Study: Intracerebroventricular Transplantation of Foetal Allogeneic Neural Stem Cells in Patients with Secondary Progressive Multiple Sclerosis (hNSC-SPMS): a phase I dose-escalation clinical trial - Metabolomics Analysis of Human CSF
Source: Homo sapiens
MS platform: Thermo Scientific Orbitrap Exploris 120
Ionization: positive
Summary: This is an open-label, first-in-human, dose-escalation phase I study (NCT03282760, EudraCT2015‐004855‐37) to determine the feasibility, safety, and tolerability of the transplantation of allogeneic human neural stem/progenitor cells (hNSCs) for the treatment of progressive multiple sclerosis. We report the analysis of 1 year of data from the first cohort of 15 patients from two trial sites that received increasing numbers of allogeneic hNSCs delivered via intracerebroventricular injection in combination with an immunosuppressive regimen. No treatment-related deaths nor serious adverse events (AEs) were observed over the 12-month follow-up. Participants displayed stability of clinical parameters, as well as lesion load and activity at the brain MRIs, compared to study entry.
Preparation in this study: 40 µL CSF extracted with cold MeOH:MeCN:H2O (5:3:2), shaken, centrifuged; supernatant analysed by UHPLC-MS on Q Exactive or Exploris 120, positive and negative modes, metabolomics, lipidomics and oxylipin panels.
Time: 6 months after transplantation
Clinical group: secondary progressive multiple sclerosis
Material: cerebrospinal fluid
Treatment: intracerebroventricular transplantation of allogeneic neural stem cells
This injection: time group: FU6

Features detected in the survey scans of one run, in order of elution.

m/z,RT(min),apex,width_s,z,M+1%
422.3478,2.75,4.4e4,1,-,-
127.0867,2.75,4.1e4,5,-,-
145.9855,2.75,7.3e5,8,-,-
147.9836,2.75,4.1e5,6,-,-
380.2772,2.75,1.4e5,3,-,-
226.1802,2.75,7.0e4,1,-,-
113.0711,2.75,6.6e5,1,-,-
124.0870,2.75,5.9e5,1,-,-
83.0605,2.75,5.9e5,1,-,-
87.0918,2.75,2.5e5,2,-,-
101.0711,2.75,1.6e5,1,-,-
507.0948,2.75,7.8e4,2,1,44
725.1428,2.75,5.9e4,3,-,-
422.8821,2.75,5.9e4,4,-,-
165.1135,2.75,5.7e4,9,-,-
376.3187,2.76,4.6e5,2,1,25
540.8897,2.76,3.2e5,16,-,-
472.9021,2.76,2.4e5,17,-,-
845.1133,2.76,2.3e5,3,1,61
336.3262,2.76,2.3e5,1,1,25
840.1579,2.76,8.8e4,3,1,76
608.8771,2.76,3.2e5,14,-,-
785.1466,2.76,3.0e5,2,1,63
658.5105,2.76,9.0e4,2,1,42
707.4921,2.76,6.5e4,3,-,-
247.1666,2.77,3.7e5,12,-,-
103.9556,2.77,3.5e5,2,-,-
663.4661,2.77,1.6e5,3,1,44
780.1911,2.77,6.2e4,1,-,-
110.5218,2.77,5.3e4,3,-,-
872.1814,2.77,1.8e5,2,1,74
880.2610,2.77,1.1e5,3,1,66
443.2052,2.77,7.2e4,2,-,-
873.1589,2.77,6.5e4,3,1,76
616.1224,2.77,5.3e4,5,-,-
421.2233,2.77,4.8e4,1,-,-
356.0694,2.77,4.4e4,3,-,-
198.1489,2.77,4.4e4,1,-,-
83.0605,2.78,5.3e5,2,-,-
124.0870,2.78,5.2e5,1,-,-
87.0918,2.78,3.7e5,1,-,-
427.2456,2.78,1.9e5,1,1,23
614.4841,2.78,1.9e5,2,1,32
878.2841,2.78,7.9e4,2,1,72
702.2140,2.79,4.5e5,6,-,-
570.4579,2.79,1.9e5,1,1,33
817.1933,2.79,1.7e5,5,1,77
447.1847,2.79,1.7e5,1,-,-
799.1624,2.79,1.1e5,3,1,61
716.2296,2.79,1.1e5,2,1,71
228.1958,2.79,7.4e4,1,-,-
794.2072,2.79,6.2e4,2,1,65
629.0984,2.79,2.6e5,1,1,51
565.0823,2.79,2.4e5,1,1,40
583.0931,2.79,1.4e5,1,1,36
561.1112,2.79,9.6e4,2,-,-
651.0805,2.79,5.8e4,1,-,-
124.0871,2.79,5.3e5,1,-,-
540.1243,2.79,4.3e5,1,1,40
523.0976,2.79,3.6e5,1,1,39
469.3137,2.79,2.8e5,1,1,32
925.1718,2.79,7.0e4,3,1,85
577.4199,2.79,4.3e4,2,-,-
613.0672,2.80,1.9e5,1,1,32
697.0755,2.80,1.2e5,1,1,36
352.3210,2.80,1.1e5,2,1,20
369.1681,2.80,6.7e4,2,-,-
834.5988,2.80,5.6e4,3,-,-
493.2024,2.80,4.4e4,3,-,-
362.3032,2.80,4.3e4,1,-,-
216.9227,2.80,6.0e5,2,-,-
374.3030,2.80,4.4e5,2,1,25
619.4396,2.80,3.4e5,3,1,32
270.9777,2.80,3.4e5,2,-,-
352.8975,2.80,1.9e5,3,-,-
218.9197,2.80,1.8e5,3,-,-
420.8851,2.80,1.8e5,12,-,-
474.9401,2.80,1.1e5,2,-,-
359.0284,2.80,1.1e5,2,1,28
343.1316,2.80,9.5e4,2,-,-
242.9255,2.80,8.9e4,2,-,-
411.1186,2.80,7.1e4,2,-,-
82.9450,2.80,6.2e4,1,-,-
354.8947,2.80,5.9e4,7,-,-
141.9586,2.80,5.7e4,2,-,-
162.9070,2.80,5.7e4,1,-,-
300.0551,2.80,5.7e4,2,-,-
326.9667,2.80,5.4e4,2,-,-
338.9652,2.80,5.2e4,1,-,-
175.0341,2.80,4.0e4,1,-,-
326.8767,2.80,4.0e4,2,-,-
135.0029,2.81,5.9e5,2,-,-
401.0755,2.81,5.8e5,2,1,23
429.0888,2.81,5.0e5,2,1,35
415.0369,2.81,4.4e5,2,1,26
391.0912,2.81,4.1e5,2,1,23
473.1151,2.81,3.4e5,2,1,36
467.1237,2.81,2.9e5,2,-,-
447.0998,2.81,2.2e5,2,1,29
171.9430,2.81,1.8e5,1,-,-
